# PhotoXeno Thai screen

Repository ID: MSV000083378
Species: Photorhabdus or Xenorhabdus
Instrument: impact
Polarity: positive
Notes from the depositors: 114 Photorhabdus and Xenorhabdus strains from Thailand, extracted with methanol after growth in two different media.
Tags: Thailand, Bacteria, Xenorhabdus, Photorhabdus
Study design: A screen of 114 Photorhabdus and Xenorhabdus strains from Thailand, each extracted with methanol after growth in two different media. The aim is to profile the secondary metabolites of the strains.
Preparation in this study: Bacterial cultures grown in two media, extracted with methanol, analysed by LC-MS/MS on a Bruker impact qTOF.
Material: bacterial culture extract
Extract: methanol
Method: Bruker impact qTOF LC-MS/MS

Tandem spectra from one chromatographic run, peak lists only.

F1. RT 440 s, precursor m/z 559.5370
Abundant [above 25% of base peak]: 133.0852 / 177.1120 / 124.0796 / 102.0664 / 146.0931 / 155.0984 / 221.1382
Less abundant [5-25%]: 199.1250 / 168.1071 / 166.0898 / 243.1506 / 265.1637 / 188.1036 / 144.0759 / 232.1297 / 210.1156 / 190.1195 / 309.1906

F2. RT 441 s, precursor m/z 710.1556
Abundant [above 25% of base peak]: 133.0847 / 177.1122 / 102.0664 / 221.1384 / 146.0932 / 155.0983 / 124.0799
Less abundant [5-25%]: 265.1645 / 199.1259 / 166.0893 / 243.1516 / 144.0767 / 297.1433 / 210.1151 / 117.0894 / 190.1206 / 168.1086 / 212.1327

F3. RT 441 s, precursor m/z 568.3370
Abundant [above 25% of base peak]: 133.0851 / 177.1121 / 391.1217 / 124.0798 / 102.0663 / 146.0931 / 155.0984 / 221.1386 / 233.0486 / 215.0377
Less abundant [5-25%]: 168.1075 / 199.1254 / 392.1249 / 243.1514 / 565.9813 / 566.3132 / 265.1643 / 188.1029

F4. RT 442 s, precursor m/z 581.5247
Abundant [above 25% of base peak]: 133.0850 / 177.1120 / 124.0797 / 102.0662 / 146.0930 / 155.0983 / 221.1378 / 199.1252
Less abundant [5-25%]: 168.1068 / 265.1642 / 243.1510 / 166.0901 / 407.0923 / 190.1198 / 157.0644 / 117.0900 / 351.1892 / 309.1903

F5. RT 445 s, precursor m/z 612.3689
Abundant [above 25% of base peak]: 133.0851 / 177.1121 / 124.0796 / 102.0663 / 155.0983 / 146.0929 / 221.1383
Less abundant [5-25%]: 199.1250 / 168.1072 / 243.1511 / 144.0760 / 265.1649 / 117.0902 / 166.0890 / 610.0036 / 188.1034 / 610.3422 / 190.1198

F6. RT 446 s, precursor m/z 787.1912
Abundant [above 25% of base peak]: 133.0853 / 177.1118 / 401.1403 / 155.0986 / 146.0926 / 221.1391 / 124.0793 / 398.2751 / 199.1248
Less abundant [5-25%]: 102.0660 / 381.2488 / 390.1551 / 243.1516 / 265.1644 / 391.1592 / 372.1451 / 117.0907 / 168.1074

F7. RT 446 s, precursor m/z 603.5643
Abundant [above 25% of base peak]: 409.1285 / 133.0851 / 177.1123 / 124.0800 / 102.0663 / 146.0933 / 221.1385
Less abundant [5-25%]: 155.0991 / 166.0900 / 199.1255 / 390.1555 / 144.0764 / 410.1305 / 243.1512 / 265.1642 / 188.1031 / 168.1069 / 190.1192

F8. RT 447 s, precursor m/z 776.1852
Abundant [above 25% of base peak]: 390.1544 / 372.1438
Less abundant [5-25%]: 391.1576 / 373.1470
Low abundance [below 5%]: 233.1170 / 250.1436 / 215.1069

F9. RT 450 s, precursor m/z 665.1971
Abundant [above 25% of base peak]: 133.0851 / 177.1120 / 124.0799 / 221.1383 / 146.0930 / 355.2701 / 102.0666 / 155.0986
Less abundant [5-25%]: 166.0898 / 199.1256 / 168.1068 / 188.1027 / 144.0765 / 190.1207 / 117.0902 / 243.1511 / 265.1649 / 254.1430

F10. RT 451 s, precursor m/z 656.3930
Abundant [above 25% of base peak]: 133.0853 / 177.1121 / 124.0802 / 146.0929 / 102.0663 / 221.1382 / 155.0988 / 199.1248 / 355.2693
Less abundant [5-25%]: 166.0903 / 168.1070 / 144.0760 / 210.1156 / 460.2717 / 265.1641 / 188.1035 / 190.1193 / 117.0902

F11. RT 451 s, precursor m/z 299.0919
Abundant [above 25% of base peak]: 299.0930 / 238.0605 / 266.0555
Less abundant [5-25%]: 133.0593 / 255.0673 / 196.0514 / 281.0473 / 105.0692 / 98.0951 / 191.1209 / 137.0218 / 226.0540 / 117.0685 / 224.0962 / 130.0756 / 129.0690 / 95.0847 / 97.0974

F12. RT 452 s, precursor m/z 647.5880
Abundant [above 25% of base peak]: 133.0849 / 177.1121 / 124.0800 / 102.0660 / 146.0932 / 155.0987 / 221.1386
Less abundant [5-25%]: 199.1253 / 168.1062 / 265.1636 / 144.0760 / 166.0898 / 355.2704 / 243.1510 / 172.2052 / 188.1029 / 190.1198 / 117.0894

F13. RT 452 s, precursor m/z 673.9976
Abundant [above 25% of base peak]: 133.0851 / 177.1123 / 124.0799 / 102.0661 / 146.0928 / 155.0980
Less abundant [5-25%]: 221.1383 / 166.0900 / 144.0761 / 188.1034 / 168.1068 / 210.1160 / 355.2693 / 199.1254 / 287.1956 / 265.1650 / 232.1297 / 254.1429

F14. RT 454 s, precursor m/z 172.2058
Abundant [above 25% of base peak]: 128.0616 / 117.0694 / 129.0685 / 115.0531
Less abundant [5-25%]: 155.0601 / 127.0532 / 157.0648 / 105.0440 / 145.0631 / 103.0535 / 158.0695 / 126.0459
Low abundance [below 5%]: 130.0735 / 153.0766 / 156.0647 / 107.0219 / 95.0596 / 114.0432

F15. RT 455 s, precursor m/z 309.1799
Abundant [above 25% of base peak]: 155.0423 / 117.0688
Less abundant [5-25%]: 136.9737 / 309.1772 / 138.0153 / 150.0587 / 104.0519 / 110.0191 / 154.9829 / 133.0309 / 292.1482 / 105.0681
Low abundance [below 5%]: 95.0838 / 114.1249 / 281.1564 / 212.1795 / 195.0430 / 103.0575

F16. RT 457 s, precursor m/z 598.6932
Abundant [above 25% of base peak]: 133.0851 / 177.1126 / 124.0799 / 146.0934 / 102.0663 / 155.0985 / 221.1384
Less abundant [5-25%]: 321.0365 / 199.1251 / 168.1070 / 166.0897 / 243.1516 / 188.1034 / 144.0763 / 190.1197 / 265.1649 / 210.1159 / 299.1653

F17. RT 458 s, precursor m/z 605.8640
Abundant [above 25% of base peak]: 133.0853 / 177.1119 / 124.0796 / 146.0931 / 102.0659 / 155.0981 / 221.1387
Less abundant [5-25%]: 199.1246 / 168.1065 / 265.1647 / 188.1030 / 166.0896 / 144.0761 / 190.1198 / 243.1507 / 232.1286 / 210.1176 / 131.0690

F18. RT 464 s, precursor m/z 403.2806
Abundant [above 25% of base peak]: 296.2582 / 104.0329 / 342.2635 / 278.2477 / 113.0950
Less abundant [5-25%]: 133.1003 / 266.2475 / 297.2612 / 280.2628 / 343.2669 / 279.2508 / 95.0842 / 324.2531 / 314.2690 / 105.0686 / 241.2159 / 121.1002 / 161.0964

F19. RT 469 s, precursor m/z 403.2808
Abundant [above 25% of base peak]: 342.2636 / 296.2580 / 278.2478 / 104.0329 / 113.0950 / 324.2532
Less abundant [5-25%]: 280.2632 / 343.2667 / 133.1004 / 403.2803 / 297.2614 / 266.2476 / 295.2265 / 279.2509 / 306.2427 / 95.0841 / 271.2263 / 253.2157

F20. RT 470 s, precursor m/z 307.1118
Abundant [above 25% of base peak]: 116.0155
Less abundant [5-25%]: 144.0107 / 162.0220 / 112.0205 / 204.0838 / 131.0721 / 130.0646 / 146.0959 / 119.0847 / 129.0686 / 105.0686 / 307.1112 / 128.0613 / 176.0526 / 144.0806 / 118.0643 / 161.0418 / 117.0181

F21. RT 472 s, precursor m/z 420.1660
Abundant [above 25% of base peak]: 215.1069 / 159.0443 / 149.0231 / 232.1348
Less abundant [5-25%]: 233.1187 / 115.0382 / 197.0975 / 146.0960 / 160.0476 / 216.1103 / 112.1116 / 131.0479 / 177.0541 / 250.1450 / 128.0325 / 133.0637 / 149.0587 / 173.0595

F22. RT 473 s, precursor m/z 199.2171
Abundant [above 25% of base peak]: 199.2158 / 154.0732 / 98.0588 / 124.1110 / 141.1387
Less abundant [5-25%]: 197.1280 / 100.0754 / 117.9341 / 116.9739 / 128.0628 / 155.0768 / 180.1007 / 126.0782 / 128.9488 / 109.0494 / 125.0067 / 169.1320 / 128.0872

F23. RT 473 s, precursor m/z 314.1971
Abundant [above 25% of base peak]: 282.0524 / 254.0572 / 271.0603 / 300.0630
Less abundant [5-25%]: 283.0565 / 226.0623 / 255.0612 / 270.0518 / 198.0684 / 257.0444 / 211.0391 / 272.0660 / 269.0439 / 241.0485 / 299.0554 / 129.1012 / 155.0493 / 128.1173

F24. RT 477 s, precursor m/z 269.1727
Abundant [above 25% of base peak]: 269.1729 / 98.9817 / 165.0701 / 155.0832 / 95.0840 / 105.0693 / 141.0683 / 119.0467 / 153.0679 / 133.0332 / 179.0818 / 254.0500 / 142.9524 / 134.9620
Less abundant [5-25%]: 119.0848 / 169.0984 / 214.1591 / 215.0716

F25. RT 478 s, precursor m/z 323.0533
Abundant [above 25% of base peak]: 135.0911 / 118.0642
Less abundant [5-25%]: 106.0633 / 213.1586 / 152.9478 / 95.0835 / 136.0938 / 185.1645 / 248.1791 / 189.1394 / 276.1706 / 107.0846 / 98.9822 / 119.0695
Low abundance [below 5%]: 203.1550 / 119.0841 / 147.0893 / 169.1591

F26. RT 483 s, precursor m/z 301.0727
Abundant [above 25% of base peak]: 286.0468 / 301.0700 / 135.0906 / 268.0363 / 118.0642 / 212.0465
Less abundant [5-25%]: 257.0430 / 240.0413 / 184.0517 / 258.0530 / 287.0487 / 228.0406 / 256.0364 / 106.0647 / 243.0291 / 248.1748 / 285.0413 / 229.0481

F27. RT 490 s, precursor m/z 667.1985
Abundant [above 25% of base peak]: 133.0851 / 177.1119 / 367.0789 / 124.0798 / 146.0928 / 102.0661 / 221.1388
Less abundant [5-25%]: 168.1066 / 155.0982 / 199.1253 / 243.1526 / 265.1653 / 117.0902 / 190.1196 / 368.0796 / 144.0749 / 166.0906 / 353.2151

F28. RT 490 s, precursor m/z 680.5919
Abundant [above 25% of base peak]: 133.0848 / 353.0634 / 124.0797 / 102.0665 / 177.1123 / 146.0933 / 155.0989
Less abundant [5-25%]: 354.0650 / 168.1066 / 117.0894 / 115.0731 / 144.0775 / 185.1649 / 190.1205 / 188.1030 / 166.0909 / 233.0690 / 221.1377

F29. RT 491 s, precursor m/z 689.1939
Abundant [above 25% of base peak]: 133.0856 / 102.0662 / 124.0801 / 177.1123 / 146.0932 / 117.0900
Less abundant [5-25%]: 144.0759 / 155.0996 / 199.1250 / 168.1059 / 221.1377 / 134.0889 / 689.1873 / 113.0589 / 131.0696 / 241.1211 / 166.0903 / 212.1321

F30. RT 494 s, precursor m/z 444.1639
Abundant [above 25% of base peak]: 444.1605
Less abundant [5-25%]: 124.0806 / 442.3032 / 102.0664 / 441.3011 / 169.0431 / 201.0539 / 155.0801 / 130.0756 / 143.1171 / 361.0201 / 132.0650 / 301.0668 / 116.9688 / 200.0463 / 229.1584 / 173.0552 / 307.0619

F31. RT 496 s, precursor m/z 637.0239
Abundant [above 25% of base peak]: 133.0852 / 124.0798 / 102.0663 / 177.1119 / 144.0759
Less abundant [5-25%]: 146.0935 / 353.0628 / 166.0897 / 155.0988 / 168.1077 / 221.1380 / 117.0909 / 188.1024 / 99.0786 / 115.0739 / 210.1152 / 232.1290 / 325.1817

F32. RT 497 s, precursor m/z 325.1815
Abundant [above 25% of base peak]: 120.0798 / 325.1810 / 117.0691
Less abundant [5-25%]: 166.0869 / 121.0835 / 103.0532 / 115.0544
Low abundance [below 5%]: 118.0722 / 152.9470 / 278.1535 / 298.0472 / 131.0500 / 245.0472 / 272.0320 / 261.1837 / 120.1050 / 131.0867 / 112.0749

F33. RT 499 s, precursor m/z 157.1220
Abundant [above 25% of base peak]: 128.0610 / 155.0601 / 115.0527 / 153.0694 / 155.0850 / 129.0693 / 152.0621 / 127.0530
Less abundant [5-25%]: 154.0761 / 95.0485 / 130.0721 / 126.0456 / 103.0525 / 116.0578 / 144.0800 / 102.0444 / 117.0701 / 141.0686

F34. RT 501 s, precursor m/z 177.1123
Abundant [above 25% of base peak]: 115.0539 / 128.0600 / 153.0686 / 155.0596 / 129.0692 / 117.0692
Less abundant [5-25%]: 165.0691 / 145.0635 / 127.0535 / 154.0763 / 100.0743 / 164.0633 / 122.0954 / 97.9900 / 103.0526 / 116.0562 / 97.9652 / 169.0409

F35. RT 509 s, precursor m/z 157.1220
Abundant [above 25% of base peak]: 115.0530 / 128.0609 / 129.0683 / 153.0689 / 152.0614 / 155.0587 / 155.0842
Less abundant [5-25%]: 127.0541 / 116.0588 / 154.0762 / 102.0451 / 117.0554 / 117.0694 / 142.0755 / 141.0701 / 152.9653 / 125.0105 / 95.0460

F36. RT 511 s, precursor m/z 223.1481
Abundant [above 25% of base peak]: 173.0150 / 134.9549 / 144.0108 / 139.9976 / 110.9708 / 139.0512 / 118.9241 / 119.0692 / 153.0147 / 157.0206 / 106.0788 / 116.9689 / 141.0125 / 150.0098 / 119.0454 / 139.0005 / 97.0101 / 127.0852

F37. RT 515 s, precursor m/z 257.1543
Abundant [above 25% of base peak]: 254.0811 / 226.0862
Less abundant [5-25%]: 255.0846 / 157.0643 / 128.0612 / 227.0893 / 117.0688 / 115.0533
Low abundance [below 5%]: 129.0683 / 121.0282 / 111.0429 / 257.1523 / 153.0685 / 152.0614 / 198.0905 / 155.0605 / 183.0681 / 210.0558

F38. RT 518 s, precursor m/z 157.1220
Abundant [above 25% of base peak]: 128.0621 / 155.0589 / 127.0523 / 143.0706
Less abundant [5-25%]: 144.0795 / 115.0535 / 153.0670 / 117.0323 / 155.0847 / 103.0682 / 95.0066 / 102.0462 / 105.0473 / 117.0564 / 116.0560 / 119.9438 / 145.0769 / 98.9824

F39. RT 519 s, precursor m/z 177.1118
Abundant [above 25% of base peak]: 117.0682 / 128.0620 / 129.0694 / 115.0533 / 101.0001 / 106.0646
Less abundant [5-25%]: 121.0073 / 149.1203 / 128.0018 / 155.0841 / 108.0005 / 134.9515 / 97.9934 / 132.0442 / 155.0643 / 165.0641 / 100.0803 / 148.1132

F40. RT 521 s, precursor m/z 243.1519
Abundant [above 25% of base peak]: 105.0694 / 120.0801 / 240.1023
Less abundant [5-25%]: 98.0584 / 103.0515 / 129.0670 / 182.1544 / 154.0724 / 241.1099 / 131.0866 / 166.0758 / 155.0829 / 161.0944 / 172.1145 / 203.0515 / 222.0926
Low abundance [below 5%]: 106.0726 / 239.0750

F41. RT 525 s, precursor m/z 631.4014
Abundant [above 25% of base peak]: 327.1965 / 133.0853
Less abundant [5-25%]: 328.2000 / 102.0663 / 124.0798 / 177.1119 / 146.0926 / 144.0760 / 117.0903 / 166.0900 / 155.0983 / 329.1961 / 188.1031
Low abundance [below 5%]: 168.1066 / 99.0794 / 131.0693 / 157.1212 / 115.0740

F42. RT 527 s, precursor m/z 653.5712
Abundant [above 25% of base peak]: 410.1825 / 255.1374 / 410.6826 / 133.0858 / 177.1124
Less abundant [5-25%]: 256.1395 / 155.0983 / 401.6775 / 401.1768 / 213.0904 / 124.0798 / 528.2404 / 411.1855 / 102.0663 / 221.1386 / 146.0932 / 117.0897 / 168.1053

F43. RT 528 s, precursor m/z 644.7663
Abundant [above 25% of base peak]: 255.1374 / 133.0856 / 102.0659 / 213.0916 / 177.1117 / 124.0808 / 146.0930 / 144.0757
Less abundant [5-25%]: 99.0787 / 258.1648 / 166.0897 / 642.1629 / 157.1206 / 188.1024 / 265.1653 / 309.0535 / 256.1408 / 641.7635

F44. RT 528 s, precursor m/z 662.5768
Abundant [above 25% of base peak]: 133.0853 / 124.0798 / 146.0925 / 177.1128 / 213.0893 / 102.0663
Less abundant [5-25%]: 144.0761 / 188.1037 / 255.1378 / 658.7109 / 659.7762 / 117.0912 / 662.5812 / 221.1381 / 115.0743 / 659.3787 / 113.0589 / 157.1247

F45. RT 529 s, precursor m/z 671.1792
Abundant [above 25% of base peak]: 133.0847 / 124.0796 / 102.0664 / 177.1123 / 146.0945 / 155.0987 / 255.1385 / 166.0899 / 99.0787
Less abundant [5-25%]: 144.0763 / 188.1019 / 213.0906 / 221.1384 / 157.1216 / 161.0654 / 168.1072 / 115.0732 / 134.0874

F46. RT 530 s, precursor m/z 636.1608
Abundant [above 25% of base peak]: 133.0848 / 102.0663 / 146.0917 / 213.0914 / 255.1375 / 177.1126 / 124.0796
Less abundant [5-25%]: 188.1015 / 634.5381 / 117.0891 / 151.0622 / 111.0701 / 256.1430 / 233.0698 / 131.0685 / 229.1430 / 151.0786 / 210.1142

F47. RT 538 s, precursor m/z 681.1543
Abundant [above 25% of base peak]: 133.0854 / 102.0663 / 124.0800 / 177.1126 / 146.0929 / 367.0792 / 117.0905
Less abundant [5-25%]: 144.0764 / 155.0986 / 188.1036 / 221.1390 / 166.0893 / 99.0792 / 210.1170 / 168.1064 / 368.0810 / 113.0582 / 134.0902

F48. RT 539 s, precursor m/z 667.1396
Abundant [above 25% of base peak]: 133.0851 / 102.0665 / 124.0798 / 177.1124 / 117.0903 / 144.0765 / 146.0931
Less abundant [5-25%]: 166.0901 / 99.0796 / 168.1074 / 155.0987 / 157.1218 / 199.1254 / 367.0788 / 115.0746 / 221.1394 / 134.0883 / 131.0702

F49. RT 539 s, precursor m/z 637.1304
Abundant [above 25% of base peak]: 133.0853 / 102.0663 / 124.0797 / 177.1120 / 146.0933 / 323.0518
Less abundant [5-25%]: 117.0900 / 144.0763 / 337.0693 / 155.0990 / 166.0897 / 99.0794 / 188.1033 / 168.1065 / 131.0698 / 210.1156 / 115.0746 / 221.1378

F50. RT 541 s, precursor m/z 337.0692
Abundant [above 25% of base peak]: 164.0712 / 213.1565 / 213.0908 / 134.9569 / 165.0723 / 135.0640 / 117.0691 / 129.1037 / 218.0364 / 269.0368 / 296.1673 / 115.0516 / 128.9638 / 111.0799 / 159.0207 / 322.1058 / 162.9833 / 107.0474

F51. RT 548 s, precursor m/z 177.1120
Abundant [above 25% of base peak]: 117.0684 / 128.0614 / 101.0023 / 129.0686 / 116.0600 / 145.0668 / 95.0840
Less abundant [5-25%]: 115.0524 / 118.0699 / 132.0867 / 155.0592 / 120.9910 / 151.0528 / 149.9251 / 102.0004 / 108.0588 / 149.0686 / 158.0632

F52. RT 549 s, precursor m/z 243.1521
Abundant [above 25% of base peak]: 105.0681 / 120.0799 / 240.1024 / 122.0956 / 106.0723
Less abundant [5-25%]: 98.0591 / 162.9723 / 241.1047 / 168.9163 / 135.0791 / 107.0849 / 116.9706 / 154.0731 / 240.1382 / 103.0524 / 100.1138 / 168.0594 / 217.1369

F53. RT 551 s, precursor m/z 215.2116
Abundant [above 25% of base peak]: 215.2125 / 158.1892 / 134.9552 / 98.0598 / 152.0616
Less abundant [5-25%]: 99.0609 / 131.0388 / 176.0599 / 155.0723 / 140.0684 / 190.0759 / 107.0480 / 119.0294 / 172.0471 / 100.9888 / 130.0382 / 130.0711 / 146.0731

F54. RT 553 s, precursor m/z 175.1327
Abundant [above 25% of base peak]: 117.0687 / 101.0027 / 115.0524 / 128.0618 / 102.0455 / 129.0701
Less abundant [5-25%]: 155.0622 / 136.1109 / 144.0329 / 98.0916 / 112.0422 / 121.0833 / 97.0073 / 110.0570 / 110.9730 / 165.0704 / 118.0818 / 128.9504

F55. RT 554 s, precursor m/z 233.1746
Abundant [above 25% of base peak]: 141.0682 / 115.0523 / 128.0609 / 155.0819
Less abundant [5-25%]: 154.0775 / 169.0981 / 142.0697 / 134.9787 / 98.9741 / 152.0596 / 105.0687 / 129.0675 / 191.0848 / 101.0601 / 159.0803 / 182.0998 / 113.9611 / 137.0431

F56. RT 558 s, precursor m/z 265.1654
Abundant [above 25% of base peak]: 213.0911 / 135.0432 / 107.0481
Less abundant [5-25%]: 152.0612 / 167.0860 / 165.0703 / 195.0809 / 103.0531 / 177.0689 / 166.0777 / 199.0758 / 121.0279 / 109.0273 / 185.0958 / 129.0675
Low abundance [below 5%]: 123.0436 / 214.0958 / 176.0606

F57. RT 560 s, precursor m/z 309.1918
Abundant [above 25% of base peak]: 130.0766 / 135.0253 / 129.0695 / 161.0423 / 115.0537
Less abundant [5-25%]: 109.0103 / 148.0332 / 136.9724 / 136.0292 / 123.0253 / 163.0569 / 128.0601 / 134.0195 / 131.0800 / 121.0089 / 147.0242 / 117.0708 / 105.0705

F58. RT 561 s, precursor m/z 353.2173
Abundant [above 25% of base peak]: 353.2134 / 123.1161 / 136.9733
Less abundant [5-25%]: 95.0863 / 109.1006 / 276.2008 / 150.9506 / 153.1260 / 259.1578 / 197.1937 / 99.0887 / 105.0339 / 124.9557 / 175.1476 / 350.1988 / 185.9806 / 284.0368 / 166.1292

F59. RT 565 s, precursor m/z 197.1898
Abundant [above 25% of base peak]: 98.0589 / 117.0697 / 124.1110 / 115.0537 / 107.0470 / 116.9738 / 100.0736 / 135.0445 / 154.0733 / 169.1331
Less abundant [5-25%]: 155.0800 / 116.0598 / 153.0658 / 114.9689 / 111.9802 / 100.0118 / 194.0984 / 107.0101

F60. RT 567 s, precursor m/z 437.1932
Abundant [above 25% of base peak]: 437.1936
Less abundant [5-25%]: 130.0640 / 228.1600 / 120.0797 / 182.1539 / 297.2394 / 303.1202
Low abundance [below 5%]: 170.0605 / 103.0536 / 215.2084 / 100.0381 / 298.2466 / 171.1101 / 244.0635 / 259.0951 / 362.0789 / 121.0829 / 413.1331
